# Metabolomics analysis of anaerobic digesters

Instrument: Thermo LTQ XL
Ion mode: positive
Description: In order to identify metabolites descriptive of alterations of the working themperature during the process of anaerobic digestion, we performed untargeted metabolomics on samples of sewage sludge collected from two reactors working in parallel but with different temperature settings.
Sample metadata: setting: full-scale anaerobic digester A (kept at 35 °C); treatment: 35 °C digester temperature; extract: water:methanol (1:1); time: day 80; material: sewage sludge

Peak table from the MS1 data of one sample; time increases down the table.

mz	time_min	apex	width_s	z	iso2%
268.096	18.06	2.7e4	5	-	-
213.934	18.08	1.1e4	48	-	-
398.001	18.08	7.6e3	12	-	-
164.107	18.09	7.3e4	18	-	-
163.132	18.12	9.7e3	4	-	-
455.347	18.14	1.5e4	31	-	-
82.970	18.14	1.1e4	269	-	-
306.263	18.14	8.9e3	12	-	-
149.117	18.14	7.6e3	8	-	-
146.094	18.15	2.4e4	4	-	-
325.072	18.15	1.9e4	41	-	-
358.367	18.15	1.2e4	39	-	-
139.990	18.15	1.1e4	7	-	-
146.980	18.17	2.5e4	30	-	-
65.019	18.17	9.5e3	10	-	-
567.328	18.17	9.4e3	13	-	-
198.950	18.18	1.1e4	28	-	-
268.097	18.19	2.4e4	5	-	-
81.987	18.21	4.6e4	25	-	-
109.076	18.21	1.1e4	13	-	-
289.113	18.21	9.0e3	18	-	-
139.990	18.21	8.5e3	22	-	-
199.180	18.24	1.2e4	71	-	-
449.216	18.24	9.1e3	5	-	-
193.143	18.24	8.5e3	20	-	-
59.061	18.25	2.2e4	9	-	-
268.103	18.25	1.3e4	21	-	-
181.028	18.27	3.3e5	10	-	-
287.116	18.27	1.1e5	37	1	-
112.895	18.27	1.6e4	17	-	-
182.991	18.27	9.6e3	6	-	-
411.321	18.27	8.8e3	20	-	-
286.119	18.28	3.1e4	5	-	-
267.172	18.28	1.1e4	27	-	-
241.528	18.28	9.7e3	19	-	-
80.993	18.28	9.1e3	5	-	-
124.095	18.30	1.2e4	4	-	-
98.975	18.31	1.7e4	20	-	-
277.477	18.31	1.1e4	12	-	-
168.122	18.31	9.4e3	29	-	-
163.132	18.31	8.2e3	25	-	-
158.996	18.33	1.2e5	28	-	-
124.086	18.33	1.2e4	14	-	-
114.091	18.34	1.6e4	38	-	-
326.068	18.34	1.6e4	12	-	-
150.094	18.34	1.4e4	56	-	-
155.154	18.34	1.1e4	17	-	-
227.001	18.34	9.4e3	20	-	-
164.106	18.36	7.3e4	10	-	-
164.103	18.36	3.4e4	8	-	-
158.984	18.36	1.3e4	17	-	-
158.985	18.36	1.2e4	33	-	-
298.994	18.36	9.1e3	7	-	-
198.950	18.36	8.9e3	7	-	-
372.347	18.36	8.7e3	23	-	-
184.945	18.36	7.5e3	7	-	-
88.075	18.37	1.1e5	274	-	-
164.094	18.37	1.3e4	15	-	-
104.992	18.37	1.1e4	23	-	-
286.120	18.39	2.0e4	21	-	-
243.287	18.39	1.0e4	22	-	-
185.974	18.39	8.7e3	12	-	-
166.112	18.40	1.5e4	36	-	-
202.027	18.42	9.3e3	16	-	-
100.112	18.42	8.4e3	11	-	-
74.096	18.43	1.7e5	4	-	-
200.018	18.43	1.3e4	11	-	-
220.020	18.43	8.1e3	23	-	-
109.076	18.43	7.5e3	6	-	-
268.103	18.45	1.7e4	14	-	-
286.122	18.45	1.3e4	6	-	-
114.893	18.45	1.3e4	11	-	-
112.895	18.46	2.2e4	15	-	-
101.071	18.48	3.6e4	7	-	-
200.026	18.48	2.2e4	11	-	-
118.086	18.48	2.1e4	26	-	-
306.264	18.48	9.5e3	13	-	-
330.336	18.48	7.6e3	4	-	-
114.091	18.52	1.5e4	13	-	-
326.067	18.52	1.3e4	14	-	-
219.037	18.52	9.7e3	9	-	-
140.001	18.54	3.5e5	43	-	-
146.094	18.54	1.4e4	20	-	-
479.278	18.54	1.0e4	5	-	-
200.027	18.55	1.7e4	19	-	-
207.159	18.55	1.0e4	56	-	-
83.060	18.57	1.2e4	21	-	-
165.109	18.58	2.9e5	20	-	-
164.122	18.58	1.1e4	17	-	-
81.987	18.60	3.9e4	10	-	-
164.104	18.60	3.5e4	13	-	-
195.122	18.60	9.2e3	8	-	-
164.096	18.60	9.2e3	20	-	-
166.966	18.63	8.5e3	34	-	-
139.990	18.66	8.1e3	28	-	-
193.142	18.67	1.0e4	9	-	-
83.060	18.67	8.6e3	21	-	-
60.057	18.67	8.3e3	15	-	-
325.072	18.69	2.3e4	6	-	-
164.099	18.69	1.8e4	18	-	-
141.005	18.69	1.1e4	10	-	-
155.154	18.69	1.0e4	16	-	-
207.992	18.69	8.4e3	20	-	-
74.096	18.70	1.5e5	15	-	-
241.528	18.70	1.1e4	17	-	-
480.279	18.70	1.1e4	12	-	-
164.140	18.70	9.9e3	13	-	-
164.104	18.72	3.3e4	14	-	-
268.102	18.72	1.6e4	8	-	-
96.921	18.72	1.1e4	37	-	-
567.329	18.72	8.0e3	9	-	-
358.367	18.73	1.0e4	26	-	-
114.892	18.73	9.5e3	9	-	-
286.105	18.75	1.5e4	20	-	-
286.122	18.75	8.2e3	4	-	-
196.952	18.76	9.8e4	48	-	-
286.120	18.76	3.4e4	23	-	-
146.093	18.76	2.1e4	6	-	-
391.284	18.76	1.9e4	7	-	-
112.896	18.76	1.6e4	20	-	-
124.095	18.76	1.5e4	9	-	-
104.992	18.76	1.3e4	25	-	-
61.047	18.76	1.1e4	30	-	-
165.109	18.78	3.0e5	28	-	-
200.026	18.78	2.7e4	11	-	-
325.072	18.78	2.1e4	11	-	-
183.975	18.79	1.2e4	14	-	-
411.321	18.79	9.6e3	11	-	-
117.113	18.79	8.6e3	17	-	-
298.994	18.79	8.5e3	7	-	-
158.996	18.81	9.7e4	19	-	-
183.047	18.81	2.1e4	13	-	-
180.950	18.81	1.2e4	39	-	-
164.095	18.81	9.1e3	10	-	-
168.122	18.81	8.9e3	13	-	-
166.116	18.81	8.4e3	26	-	-
202.019	18.81	8.0e3	30	-	-
81.987	18.82	3.9e4	13	-	-
164.120	18.82	1.2e4	7	-	-
256.973	18.84	1.9e4	20	-	-
326.068	18.84	1.6e4	5	-	-
158.985	18.84	1.2e4	24	-	-
288.117	18.85	1.2e4	30	-	-
267.171	18.85	9.3e3	7	-	-
243.287	18.87	8.9e3	9	-	-
77.004	18.87	7.9e3	6	-	-
114.091	18.88	1.4e4	11	-	-
146.099	18.88	1.3e4	20	-	-
64.015	18.90	3.5e5	5	-	-
98.975	18.90	1.4e4	39	-	-
105.042	18.90	1.2e4	12	-	-
193.143	18.90	8.5e3	25	-	-
268.103	18.91	1.6e4	14	-	-
274.274	18.91	1.2e4	38	-	-
420.279	18.91	7.9e3	13	-	-
64.015	18.93	3.2e5	4	-	-
261.130	18.94	7.8e3	14	-	-
181.028	18.96	2.9e5	5	-	-
200.042	18.96	8.6e3	10	-	-
288.117	18.97	1.5e4	11	-	-
194.687	18.97	8.1e3	118	-	-
182.947	18.97	8.1e3	18	-	-
267.172	18.99	7.9e3	6	-	-
330.336	18.99	7.9e3	8	-	-
326.066	19.00	1.7e4	32	-	-
261.131	19.00	8.3e3	9	-	-
74.096	19.02	1.3e5	18	1	-
241.528	19.02	1.3e4	13	-	-
198.950	19.02	8.5e3	25	-	-
117.113	19.02	7.8e3	11	-	-
184.045	19.03	8.6e3	15	-	-
165.050	19.03	8.3e3	23	-	-
268.097	19.05	2.5e4	10	-	-
286.108	19.05	2.4e4	11	-	-
199.001	19.06	1.1e4	9	-	-
164.079	19.08	9.1e3	4	-	-
118.086	19.11	1.8e4	13	-	-
59.061	19.12	2.5e4	12	-	-
158.985	19.12	1.2e4	20	-	-
139.990	19.12	7.6e3	13	-	-
201.026	19.14	4.1e4	71	-	-
146.093	19.14	1.9e4	11	-	-
223.005	19.14	1.8e4	37	-	-
326.068	19.14	1.3e4	15	-	-
138.938	19.14	1.3e4	19	-	-
507.328	19.14	1.2e4	57	-	-
294.929	19.14	1.1e4	7	-	-
181.028	19.15	2.9e5	131	-	-
81.987	19.15	3.1e4	24	-	-
114.091	19.15	1.9e4	39	-	-
268.103	19.15	1.8e4	15	-	-
372.347	19.15	1.1e4	20	-	-
56.049	19.15	9.1e3	14	-	-
305.087	19.15	8.7e3	13	-	-
243.287	19.15	8.5e3	11	-	-
168.122	19.17	7.6e3	9	-	-
83.060	19.20	1.1e4	29	-	-
225.002	19.20	9.2e3	8	-	-
158.996	19.21	8.4e4	17	-	-
325.072	19.21	2.1e4	22	-	-
